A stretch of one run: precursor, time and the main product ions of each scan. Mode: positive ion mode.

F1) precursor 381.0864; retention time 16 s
203.056 (100), 208.975 (37), 248.899 (25), 247.918 (16), 161.031 (16), 210.973 (13), 155.023 (10), 215.058 (9), 249.915 (9), 143.022 (9), 263.070 (9), 173.037 (7), 204.047 (7), 131.025 (6), 213.087 (6), 216.048 (6), 167.022 (6), 94.932 (6), 251.035 (6), 118.893 (5), 191.953 (5), 219.020 (5), 264.060 (5), 147.016 (5), 164.034 (5), 217.028 (5), 96.932 (5), 150.927 (5), 174.032 (5), 229.018 (5), 206.893 (5), 241.114 (5), 246.307 (5), 284.851 (5), 207.015 (5), 211.077 (5)

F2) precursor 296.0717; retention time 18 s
118.088 (100), 116.073 (59), 104.073 (25), 87.046 (12), 138.057 (11), 119.093 (9), 117.076 (7), 118.121 (4), 86.060 (3), 70.069 (3), 133.066 (3), 95.050 (3), 106.064 (3), 127.048 (3), 131.065 (3), 194.045 (3), 103.065 (3), 100.080 (3), 149.086 (3), 190.075 (2), 212.078 (2), 111.061 (2), 84.050 (2), 189.032 (2), 177.065 (2), 85.029 (2), 72.090 (2), 216.128 (2)

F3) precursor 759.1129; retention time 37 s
622.029 (100), 121.065 (34), 623.029 (15), 138.091 (13), 624.030 (3), 122.068 (3), 540.004 (2)

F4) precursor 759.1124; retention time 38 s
622.028 (100), 121.064 (41), 623.032 (18), 138.090 (15), 122.067 (5), 624.033 (3), 540.007 (3)

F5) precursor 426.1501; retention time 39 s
136.076 (100), 165.055 (84), 182.081 (79), 123.042 (29), 119.050 (18), 147.044 (17), 183.083 (10), 231.042 (8), 137.077 (8), 130.050 (8), 113.036 (6), 235.019 (6), 307.079 (5), 177.031 (5), 166.059 (5), 308.090 (4), 355.073 (4), 185.040 (4), 121.066 (3), 140.015 (3), 162.020 (3), 158.029 (3), 107.060 (3), 291.071 (3), 131.045 (3), 120.050 (3), 148.046 (2), 243.042 (2), 257.081 (2), 95.049 (2), 84.042 (2), 202.110 (2), 152.056 (2), 179.050 (2), 155.084 (2), 244.052 (2)

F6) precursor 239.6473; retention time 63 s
196.097 (100), 136.073 (58), 84.086 (45), 91.053 (45), 190.071 (45), 98.096 (42), 120.079 (39), 121.088 (39), 128.107 (39), 112.090 (38), 194.079 (36), 198.092 (33), 186.174 (31), 136.903 (29), 130.098 (28), 86.050 (27), 123.068 (27), 147.041 (27), 159.100 (27), 94.068 (26), 168.105 (26), 119.990 (25), 181.095 (25), 119.050 (25), 197.117 (25), 136.043 (24), 103.060 (23), 114.056 (23), 152.966 (23), 163.115 (23), 167.065 (23), 212.952 (23), 144.104 (22), 162.096 (22), 117.072 (22), 174.977 (22)

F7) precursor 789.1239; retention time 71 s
622.028 (100), 151.075 (33), 623.028 (16), 168.103 (11), 540.010 (4), 152.079 (4), 624.039 (3), 166.081 (3), 346.051 (2), 477.990 (2)

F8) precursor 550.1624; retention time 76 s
385.084 (100), 176.016 (41), 238.016 (38), 367.076 (37), 339.080 (36), 386.086 (27), 220.006 (26), 222.021 (20), 120.080 (18), 321.069 (14), 387.084 (13), 340.081 (12), 383.086 (12), 192.009 (12), 178.021 (12), 177.013 (10), 223.021 (10), 384.086 (10), 341.088 (8), 294.095 (8), 201.976 (7), 221.012 (7), 166.085 (7), 149.005 (7), 232.031 (7), 208.005 (7), 179.018 (7), 182.975 (6), 294.035 (6), 189.991 (6), 349.062 (6), 296.045 (6), 368.077 (6), 233.979 (6), 388.095 (6), 239.017 (6)

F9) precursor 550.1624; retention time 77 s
385.084 (100), 238.017 (37), 367.072 (35), 339.079 (33), 220.005 (33), 222.023 (28), 386.087 (27), 120.079 (27), 176.015 (20), 340.083 (18), 255.007 (17), 387.084 (14), 166.083 (13), 384.088 (10), 324.093 (9), 237.018 (8), 219.006 (7), 321.069 (7), 239.017 (7), 365.081 (7), 192.011 (7), 232.026 (7), 264.066 (7), 368.070 (7), 383.087 (6), 178.068 (6), 177.017 (6), 223.019 (6), 221.019 (6), 294.031 (6), 323.082 (6), 178.020 (6), 107.052 (5), 174.013 (5), 241.051 (5), 91.053 (5)

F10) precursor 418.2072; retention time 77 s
120.081 (100), 166.085 (69), 121.084 (10), 167.090 (10), 149.061 (6), 103.054 (5), 131.047 (4), 293.161 (2), 132.054 (2), 241.059 (2), 107.049 (2), 153.005 (2), 131.089 (2), 310.059 (2), 198.084 (2)

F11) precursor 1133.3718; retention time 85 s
284.098 (100), 152.056 (68), 285.102 (16), 567.189 (9), 153.057 (6), 654.087 (4), 569.202 (4), 306.067 (3), 135.030 (3), 154.061 (3), 286.105 (3), 568.185 (3), 287.111 (2), 129.836 (2), 570.192 (2), 586.054 (2), 154.015 (2), 1042.011 (2), 307.097 (2)

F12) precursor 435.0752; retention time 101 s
229.031 (100), 230.035 (11), 136.055 (10), 231.040 (8), 192.182 (8), 115.010 (7), 243.046 (7), 397.727 (7), 208.020 (7), 120.082 (6), 159.979 (6), 203.011 (5), 317.136 (5), 331.186 (5), 199.966 (5), 112.050 (5), 148.964 (5), 203.133 (5), 106.947 (5), 173.057 (5), 177.072 (5), 191.981 (4), 228.151 (4), 276.862 (4), 318.054 (4), 173.013 (4), 203.048 (4), 290.935 (4), 203.976 (4), 211.102 (4), 155.007 (4), 210.975 (4), 233.025 (4), 246.059 (4), 371.679 (4), 147.075 (4)

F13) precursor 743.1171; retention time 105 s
622.028 (100), 623.029 (20), 105.069 (19), 122.096 (19), 540.006 (6), 477.989 (2), 624.039 (2), 622.140 (2)

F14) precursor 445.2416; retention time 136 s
152.056 (100), 135.028 (25), 141.059 (20), 91.057 (16), 260.159 (15), 147.075 (15), 148.083 (14), 242.972 (14), 169.062 (13), 116.044 (13), 129.068 (12), 186.089 (11), 318.043 (11), 261.004 (11), 292.963 (10), 163.021 (10), 195.081 (10), 130.056 (10), 149.020 (10), 170.062 (10), 197.135 (10), 220.067 (10), 265.990 (10), 284.168 (10), 111.090 (10), 157.063 (10), 261.164 (10), 323.960 (10), 222.976 (9), 409.345 (9), 153.058 (9), 197.005 (9), 333.103 (9), 373.049 (9), 376.988 (9), 127.041 (8)

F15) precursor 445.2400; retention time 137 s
152.058 (100), 186.085 (19), 169.060 (17), 135.028 (14), 177.013 (14), 130.052 (14), 147.074 (13), 153.052 (12), 152.034 (12), 141.063 (11), 110.034 (10), 96.047 (10), 277.011 (9), 259.112 (8), 194.135 (8), 223.906 (8), 243.123 (7), 129.065 (7), 131.121 (7), 176.963 (7), 187.083 (7), 197.125 (7), 331.067 (7), 406.975 (7), 179.057 (7), 263.958 (7), 151.002 (7), 298.908 (7), 344.012 (7), 198.963 (7), 260.154 (7), 274.077 (7), 157.112 (6), 182.086 (6), 149.071 (6), 203.031 (6)

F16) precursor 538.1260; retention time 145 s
231.045 (100), 306.059 (50), 130.049 (33), 289.032 (33), 334.051 (24), 263.024 (20), 147.079 (19), 199.067 (17), 409.089 (15), 185.039 (15), 233.058 (15), 538.129 (14), 307.059 (12), 110.066 (12), 142.035 (12), 235.024 (11), 201.022 (11), 260.054 (11), 215.046 (10), 265.037 (10), 335.059 (10), 136.065 (9), 216.023 (9), 184.061 (9), 287.965 (9), 297.075 (9), 183.079 (8), 224.139 (8), 107.992 (8), 154.055 (8), 159.015 (8), 233.854 (8), 143.011 (8), 209.005 (8), 399.167 (8), 162.022 (8)

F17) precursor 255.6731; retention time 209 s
110.072 (100), 156.076 (70), 84.081 (17), 95.058 (16), 111.072 (15), 130.109 (13), 98.057 (12), 112.087 (11), 218.172 (11), 178.134 (11), 83.062 (10), 234.130 (10), 199.177 (9), 223.158 (9), 84.066 (9), 157.091 (9), 224.163 (9), 142.981 (9), 211.163 (8), 140.057 (8), 139.051 (8), 100.060 (8), 112.079 (8), 123.048 (8), 84.958 (7), 85.064 (7), 167.098 (7), 197.167 (7), 87.097 (7), 93.046 (7), 179.133 (7), 86.100 (7), 107.060 (7), 120.086 (7), 125.077 (7), 94.049 (6)

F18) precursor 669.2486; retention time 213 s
188.071 (100), 205.097 (31), 189.074 (12), 146.059 (10), 206.098 (3), 159.091 (3), 144.080 (2)

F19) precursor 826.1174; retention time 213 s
622.029 (100), 188.070 (39), 205.096 (18), 623.030 (15), 189.072 (6), 624.034 (3), 206.098 (3), 146.060 (2), 540.003 (2)

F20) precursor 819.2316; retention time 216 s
188.069 (100), 205.096 (92), 206.098 (12), 189.072 (11), 146.058 (5), 159.090 (3)

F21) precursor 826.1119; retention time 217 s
622.024 (100), 188.069 (40), 205.095 (17), 623.027 (15), 189.073 (5), 146.059 (3), 624.025 (3), 206.097 (3), 540.000 (2)

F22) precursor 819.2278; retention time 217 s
188.068 (100), 205.094 (81), 206.098 (11), 189.072 (7), 146.058 (5)

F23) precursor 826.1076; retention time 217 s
622.020 (100), 188.068 (37), 205.094 (19), 623.023 (15), 189.072 (5), 146.057 (3), 539.999 (2), 206.096 (2)

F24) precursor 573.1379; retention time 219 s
136.060 (100), 462.094 (30), 97.027 (28), 206.099 (19), 188.068 (19), 250.090 (17), 112.049 (13), 268.100 (9), 137.060 (8), 226.078 (8), 463.098 (8), 207.101 (5), 309.034 (4), 213.011 (4), 193.045 (4), 181.045 (4), 98.030 (3), 146.058 (2), 269.103 (2)

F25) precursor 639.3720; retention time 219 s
639.373 (100), 110.071 (34), 188.067 (31), 531.793 (20), 630.863 (17), 463.101 (17), 631.361 (16), 220.099 (13), 171.148 (12), 336.197 (12), 540.302 (11), 631.869 (10), 155.090 (10), 205.096 (10), 166.060 (10), 603.852 (9), 129.101 (9), 532.286 (9), 237.131 (9), 604.406 (9), 189.075 (9), 589.838 (9), 604.350 (9), 554.301 (8), 292.209 (8), 332.024 (8), 198.129 (8), 567.344 (8), 265.122 (8), 463.264 (8), 329.704 (7), 455.291 (7), 277.023 (7), 249.089 (7), 266.119 (7), 519.301 (7)

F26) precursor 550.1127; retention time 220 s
112.050 (100), 188.069 (35), 97.027 (28), 189.078 (21), 227.066 (18), 205.093 (17), 113.053 (15), 146.059 (15), 113.035 (10), 209.053 (10), 84.078 (8), 144.080 (7), 190.073 (6), 245.082 (6), 125.033 (5), 322.060 (5), 409.089 (5), 187.150 (5), 326.126 (5), 348.869 (5), 159.096 (5), 115.034 (5), 120.043 (5), 156.071 (4), 184.146 (4), 206.102 (4), 214.095 (4), 241.111 (4), 154.053 (4), 159.978 (4), 182.052 (4), 277.029 (4), 299.057 (4), 343.203 (4), 348.056 (4), 110.073 (4)

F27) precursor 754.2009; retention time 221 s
188.069 (100), 205.095 (38), 146.058 (13), 189.072 (11), 206.097 (8), 97.026 (8), 227.066 (8), 120.043 (7), 282.092 (6), 159.092 (5), 212.088 (5), 112.049 (4), 144.079 (3), 160.091 (3), 327.043 (3), 439.068 (3), 309.031 (2)

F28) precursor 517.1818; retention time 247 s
144.081 (100), 217.097 (49), 145.084 (12), 218.100 (7), 171.092 (3), 173.107 (2)

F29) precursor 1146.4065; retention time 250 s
177.055 (100), 160.096 (76), 142.087 (43), 1146.404 (32), 322.148 (31), 484.205 (27), 339.109 (18), 125.058 (14), 161.100 (12), 321.106 (9), 501.164 (9), 178.057 (8), 107.054 (8), 202.109 (7), 741.226 (7), 98.057 (7), 162.096 (7), 204.091 (6), 163.082 (6), 485.212 (6), 117.042 (6), 323.147 (6), 99.043 (5), 433.192 (5), 652.166 (5), 324.151 (5), 593.059 (5), 102.048 (5), 1144.906 (5), 304.144 (5), 357.128 (5), 548.174 (5), 643.820 (5), 679.351 (5), 699.108 (4), 142.128 (4)

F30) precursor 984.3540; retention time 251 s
177.055 (100), 160.096 (82), 142.086 (35), 322.148 (34), 984.355 (27), 339.107 (26), 178.057 (15), 125.059 (12), 161.100 (8), 321.096 (7), 145.028 (5), 323.155 (5), 304.140 (5), 501.160 (5), 340.110 (4), 195.064 (4), 143.089 (4), 822.295 (3), 303.082 (2), 484.199 (2), 179.058 (2), 286.130 (2)

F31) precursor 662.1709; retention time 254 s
145.061 (100), 264.033 (25), 211.070 (21), 195.011 (14), 660.170 (13), 199.071 (13), 585.138 (12), 236.037 (9), 393.074 (8), 274.103 (8), 146.063 (7), 194.027 (6), 468.106 (5), 130.049 (5), 265.035 (5), 207.012 (4), 219.011 (4), 322.039 (4), 531.128 (4), 586.137 (4), 339.064 (3), 212.073 (3), 567.130 (2), 411.084 (2), 208.042 (2), 237.025 (2), 317.122 (2), 539.126 (2), 193.031 (2), 405.072 (2), 297.054 (2), 155.081 (2), 200.074 (2), 266.029 (2)

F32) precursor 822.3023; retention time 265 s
177.054 (100), 160.097 (59), 142.086 (41), 125.060 (16), 322.148 (15), 822.301 (14), 178.059 (13), 145.026 (11), 339.108 (11), 321.095 (7), 143.088 (5), 304.143 (5), 340.109 (4), 202.107 (3), 126.060 (3), 195.068 (3), 163.039 (3), 124.075 (3), 129.098 (3), 130.051 (2), 120.084 (2), 160.145 (2)

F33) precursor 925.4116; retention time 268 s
276.134 (100), 522.253 (61), 405.175 (45), 120.080 (38), 165.102 (26), 259.107 (25), 523.258 (22), 247.127 (21), 229.119 (20), 277.136 (19), 248.136 (11), 406.179 (11), 505.227 (10), 524.267 (6), 118.088 (6), 129.103 (6), 388.154 (6), 230.118 (5), 357.176 (5), 375.188 (5), 358.164 (5), 506.227 (5), 260.111 (5), 278.140 (5), 377.187 (5), 183.116 (4), 171.116 (4), 258.108 (4), 354.338 (4), 121.083 (4), 213.093 (3), 504.250 (3), 242.079 (3), 249.138 (3), 423.180 (3), 231.118 (3)

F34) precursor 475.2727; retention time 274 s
222.112 (100), 223.115 (22), 472.249 (19), 129.101 (19), 165.053 (12), 473.247 (11), 215.138 (10), 120.079 (10), 110.072 (9), 123.044 (9), 201.119 (8), 383.160 (7), 293.180 (7), 86.098 (7), 159.097 (7), 104.054 (7), 236.130 (7), 200.144 (7), 202.124 (6), 163.036 (6), 147.076 (6), 87.097 (6), 384.143 (6), 112.086 (5), 159.076 (5), 162.021 (5), 244.092 (5), 201.086 (5), 216.141 (5), 455.219 (5), 181.097 (5), 456.220 (5), 156.072 (5), 279.181 (5), 260.163 (5), 145.049 (4)

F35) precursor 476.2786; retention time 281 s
222.112 (100), 169.135 (28), 129.101 (26), 293.191 (26), 165.053 (24), 474.255 (24), 123.044 (22), 197.129 (20), 223.115 (19), 172.104 (18), 285.152 (18), 234.123 (17), 226.162 (17), 86.094 (17), 136.075 (16), 110.071 (15), 226.123 (15), 443.246 (15), 198.135 (15), 268.133 (15), 262.135 (15), 185.166 (14), 207.064 (14), 183.114 (14), 213.122 (14), 192.121 (13), 353.230 (13), 93.049 (12), 141.102 (12), 187.143 (12), 199.108 (12), 236.129 (12), 175.120 (12), 100.076 (12), 150.109 (12), 225.171 (12)

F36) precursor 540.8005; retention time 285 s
169.133 (100), 197.128 (53), 226.154 (46), 443.248 (40), 129.101 (36), 247.129 (26), 296.123 (19), 353.219 (19), 189.088 (18), 126.054 (17), 310.211 (14), 199.071 (13), 394.283 (13), 102.052 (12), 134.045 (11), 444.259 (11), 325.221 (10), 307.211 (9), 130.106 (9), 254.148 (9), 171.078 (9), 144.064 (8), 227.158 (8), 222.114 (8), 157.096 (8), 535.360 (8), 170.137 (8), 278.117 (7), 136.077 (7), 185.162 (7), 335.203 (7), 217.081 (7), 187.111 (7), 110.069 (7), 115.085 (7), 169.165 (6)

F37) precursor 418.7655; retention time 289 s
169.134 (100), 197.128 (71), 226.154 (58), 157.097 (52), 129.102 (39), 328.225 (39), 185.091 (28), 273.126 (25), 231.170 (18), 158.101 (17), 254.146 (16), 280.199 (15), 329.227 (15), 222.110 (15), 259.085 (13), 227.159 (11), 170.140 (11), 394.282 (11), 183.154 (11), 120.079 (10), 162.023 (10), 84.082 (10), 116.015 (10), 255.149 (9), 121.107 (8), 170.100 (8), 353.214 (8), 215.137 (8), 173.129 (8), 266.150 (8), 159.088 (7), 307.214 (7), 284.162 (7), 219.179 (7), 325.219 (7), 290.189 (6)

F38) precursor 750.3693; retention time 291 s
187.143 (100), 401.204 (97), 318.113 (77), 215.140 (74), 748.445 (51), 187.071 (46), 201.118 (42), 261.089 (41), 631.309 (41), 532.248 (37), 319.115 (37), 439.229 (36), 456.242 (36), 272.161 (36), 750.366 (34), 613.296 (34), 254.157 (33), 514.224 (33), 747.445 (33), 417.178 (32), 455.247 (32), 157.097 (31), 402.207 (30), 383.193 (28), 197.132 (28), 373.208 (28), 461.227 (27), 603.319 (27), 518.224 (26), 169.132 (25), 418.174 (25), 502.268 (23), 129.104 (23), 104.052 (22), 420.166 (22), 219.133 (21)

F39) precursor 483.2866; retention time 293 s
169.133 (100), 197.128 (50), 328.223 (50), 226.154 (47), 129.102 (33), 171.077 (22), 189.087 (17), 177.053 (16), 126.054 (14), 170.137 (12), 222.111 (11), 329.227 (11), 231.169 (11), 254.148 (11), 353.217 (10), 296.125 (9), 144.065 (8), 325.225 (8), 199.071 (8), 394.281 (7), 456.318 (7), 227.158 (7), 278.113 (6), 157.095 (6), 212.072 (5), 102.055 (5), 198.130 (5), 422.277 (5), 185.093 (5), 217.081 (5), 183.149 (4), 367.196 (4), 280.200 (4), 120.082 (4), 132.101 (4), 84.046 (4)

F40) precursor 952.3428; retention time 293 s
177.054 (100), 147.044 (32), 339.106 (30), 485.162 (30), 178.057 (12), 160.096 (7), 468.186 (7), 145.027 (6), 952.341 (6), 486.168 (6), 340.109 (6), 129.054 (6), 142.085 (6), 321.098 (4), 148.047 (4), 226.158 (4), 309.095 (3), 323.109 (2), 450.178 (2), 250.106 (2), 249.110 (2), 232.096 (2), 469.194 (2), 119.048 (2), 143.086 (2)

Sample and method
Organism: Solanum tuberosum
Acquired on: maXis Impact
Preparation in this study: Potato samples processed by six cooking methods, extracted, 5 ul injected on C18 reversed-phase UHPLC, Bruker maXis Impact, positive-mode LC-MS/MS.
Study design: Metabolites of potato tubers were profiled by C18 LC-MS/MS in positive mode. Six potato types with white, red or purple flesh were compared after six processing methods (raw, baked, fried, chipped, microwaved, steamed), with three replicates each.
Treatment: Microwaved
Material: potato tuber
Flesh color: White
Strain: Russet Burbank
Method: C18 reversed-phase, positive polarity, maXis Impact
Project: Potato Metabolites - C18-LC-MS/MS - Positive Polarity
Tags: Potato metabolites
Accession: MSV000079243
